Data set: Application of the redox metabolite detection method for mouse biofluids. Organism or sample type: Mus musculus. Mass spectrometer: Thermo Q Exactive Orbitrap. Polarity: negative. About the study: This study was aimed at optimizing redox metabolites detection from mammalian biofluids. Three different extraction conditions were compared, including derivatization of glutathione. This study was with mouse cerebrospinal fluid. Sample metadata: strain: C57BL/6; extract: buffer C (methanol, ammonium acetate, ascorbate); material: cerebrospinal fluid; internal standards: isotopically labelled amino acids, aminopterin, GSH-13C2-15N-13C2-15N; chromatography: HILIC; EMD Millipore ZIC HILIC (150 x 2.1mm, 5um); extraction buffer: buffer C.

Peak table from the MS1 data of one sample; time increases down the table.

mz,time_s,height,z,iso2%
169.087,729,3.5e4,-,-
174.017,729,2.7e4,-,-
148.033,729,2.3e4,-,-
213.143,729,2.2e4,-,-
246.977,729,1.9e4,-,-
380.047,730,6.0e4,-,-
99.009,731,1.6e5,-,-
153.092,731,2.6e4,-,-
360.069,731,1.9e4,-,-
247.009,733,5.5e4,-,-
357.065,733,3.2e4,-,-
134.047,733,2.8e4,-,-
290.973,733,2.6e4,-,-
432.127,735,3.1e4,-,-
499.082,735,2.1e4,-,-
477.100,736,1.0e5,1,-
188.020,736,7.7e4,-,-
142.999,736,2.9e4,-,-
268.991,736,2.7e4,-,-
130.015,736,2.1e4,-,-
194.991,736,2.1e4,-,-
123.045,736,2.1e4,-,-
93.019,738,3.9e4,-,-
274.057,738,2.8e4,-,-
336.899,738,2.2e4,-,-
148.962,738,2.1e4,-,-
382.063,740,5.8e4,-,-
260.929,740,2.4e4,-,-
211.145,740,2.0e4,-,-
174.013,742,3.3e4,-,-
166.051,742,2.2e4,-,-
234.984,744,3.5e4,-,-
159.103,744,2.2e4,-,-
174.955,747,2.3e4,-,-
166.023,747,2.1e4,-,-
351.057,749,1.5e5,-,-
265.148,749,8.8e4,-,-
367.052,749,3.1e4,-,-
278.999,749,2.5e4,-,-
340.204,749,2.0e4,-,-
459.327,749,2.0e4,-,-
86.025,751,3.1e4,-,-
127.004,753,1.8e5,-,-
123.009,753,2.6e4,-,-
100.986,755,1.9e5,-,-
178.096,755,3.0e4,-,-
111.028,755,2.1e4,-,-
360.888,755,2.1e4,-,-
138.965,758,3.1e4,-,-
190.036,758,2.8e4,-,-
145.087,758,2.4e4,-,-
198.990,758,2.3e4,-,-
224.083,760,3.8e4,-,-
221.182,760,3.4e4,-,-
142.981,760,2.4e4,-,-
207.139,760,2.2e4,-,-
233.191,760,2.0e4,-,-
201.113,762,2.0e4,-,-
178.957,764,3.5e4,-,-
130.087,764,2.0e4,-,-
141.019,764,2.0e4,-,-
312.036,766,9.6e4,1,-
179.989,766,2.5e4,-,-
169.087,768,4.3e4,-,-
240.871,768,2.3e4,-,-
197.958,768,2.3e4,-,-
314.099,771,2.0e4,-,-
349.042,773,1.2e5,1,-
96.977,773,7.7e4,-,-
562.055,773,3.1e4,-,-
540.072,775,5.1e4,1,-
169.087,775,4.4e4,-,-
134.047,775,3.1e4,-,-
345.058,777,1.5e5,1,-
199.098,777,3.0e4,-,-
166.044,777,2.7e4,-,-
144.976,777,2.0e4,-,-
190.036,777,2.0e4,-,-
336.899,777,1.9e4,-,-
125.097,777,1.9e4,-,-
150.002,779,3.9e4,-,-
122.033,779,3.5e4,-,-
347.026,779,3.1e4,-,-
276.932,779,3.1e4,-,-
224.916,779,2.9e4,-,-
367.040,779,2.4e4,-,-
172.025,779,2.4e4,-,-
142.999,779,2.4e4,-,-
340.204,779,2.1e4,-,-
173.118,779,2.0e4,-,-
138.942,779,2.0e4,-,-
584.037,779,2.0e4,-,-
155.071,782,2.9e4,-,-
165.997,782,2.3e4,-,-
96.977,784,6.9e4,-,-
174.955,790,2.8e4,-,-
105.056,790,2.7e4,-,-
163.113,790,2.7e4,-,-
148.962,790,2.6e4,-,-
112.999,790,2.5e4,-,-
198.990,790,2.1e4,-,-
198.004,790,2.1e4,-,-
154.999,790,2.0e4,-,-
127.004,795,1.7e5,-,-
96.977,795,7.4e4,-,-
298.914,795,4.6e4,-,-
172.917,795,2.1e4,-,-
151.040,797,1.4e5,-,-
167.038,797,2.3e4,-,-
158.976,797,2.0e4,-,-
258.921,799,6.0e4,-,-
294.912,799,1.9e4,-,-
76.970,801,1.9e5,-,-
234.158,801,2.6e4,-,-
144.030,801,2.3e4,-,-
149.061,801,2.2e4,-,-
179.989,801,2.2e4,-,-
142.981,801,2.1e4,-,-
169.123,804,3.3e4,-,-
306.897,804,2.5e4,-,-
141.056,804,2.1e4,-,-
101.061,806,1.8e5,-,-
91.040,806,3.1e4,-,-
201.113,806,2.3e4,-,-
233.191,806,2.1e4,-,-
289.020,808,4.4e4,-,-
367.040,810,4.6e4,-,-
151.051,810,2.4e4,-,-
140.978,812,1.3e5,-,-
220.147,812,3.6e4,-,-
133.066,812,2.5e4,-,-
211.134,812,2.5e4,-,-
389.022,812,2.1e4,-,-
156.954,812,2.1e4,-,-
198.990,812,2.1e4,-,-
130.051,814,2.2e4,-,-
286.923,814,2.0e4,-,-
163.077,817,2.3e4,-,-
434.844,817,2.0e4,-,-
177.029,819,4.2e4,-,-
212.075,819,2.3e4,-,-
239.140,819,2.0e4,-,-
221.182,821,2.4e4,-,-
268.924,821,2.2e4,-,-
320.896,823,4.0e4,-,-
128.997,823,2.4e4,-,-
122.968,825,1.5e5,-,-
169.087,825,3.9e4,-,-
227.129,825,2.0e4,-,-
134.047,828,3.1e4,-,-
173.046,828,2.1e4,-,-
166.066,828,2.1e4,-,-
154.087,830,3.4e4,-,-
224.916,830,2.6e4,-,-
260.929,830,2.3e4,-,-
166.015,830,2.0e4,-,-
96.978,832,7.4e4,-,-
347.026,832,3.9e4,-,-
299.044,832,2.6e4,-,-
152.989,832,2.3e4,-,-
167.038,832,2.1e4,-,-
111.028,832,2.0e4,-,-
182.964,832,1.9e4,-,-
140.978,834,1.3e5,-,-
154.947,834,1.0e5,-,-
242.221,836,2.0e4,-,-
212.002,839,2.6e4,-,-
112.999,839,2.5e4,-,-
144.976,839,2.2e4,-,-
134.047,841,3.2e4,-,-
151.077,841,2.4e4,-,-
154.999,841,2.1e4,-,-
257.925,841,2.1e4,-,-
394.966,842,3.2e4,-,-
173.958,842,3.5e4,-,-
319.048,842,3.4e4,-,-
111.020,842,3.0e4,-,-
166.957,842,2.6e4,-,-
197.958,842,2.3e4,-,-
96.985,842,2.2e4,-,-
359.043,844,7.7e4,-,-
232.925,844,5.3e4,-,-
373.039,844,3.8e4,-,-
185.091,844,2.2e4,-,-
153.113,845,7.0e4,-,-
96.978,845,6.7e4,-,-
111.045,845,2.9e4,-,-
88.004,847,1.3e5,-,-
94.030,847,2.2e4,-,-
166.044,847,1.9e4,-,-
394.965,848,3.8e4,-,-
329.925,848,2.5e4,-,-
142.981,848,2.3e4,-,-
108.046,848,2.1e4,-,-
157.014,848,2.1e4,-,-
72.993,848,2.0e4,-,-
127.051,850,2.0e4,-,-
185.118,851,2.9e4,-,-
116.929,851,2.4e4,-,-
158.944,851,2.3e4,-,-
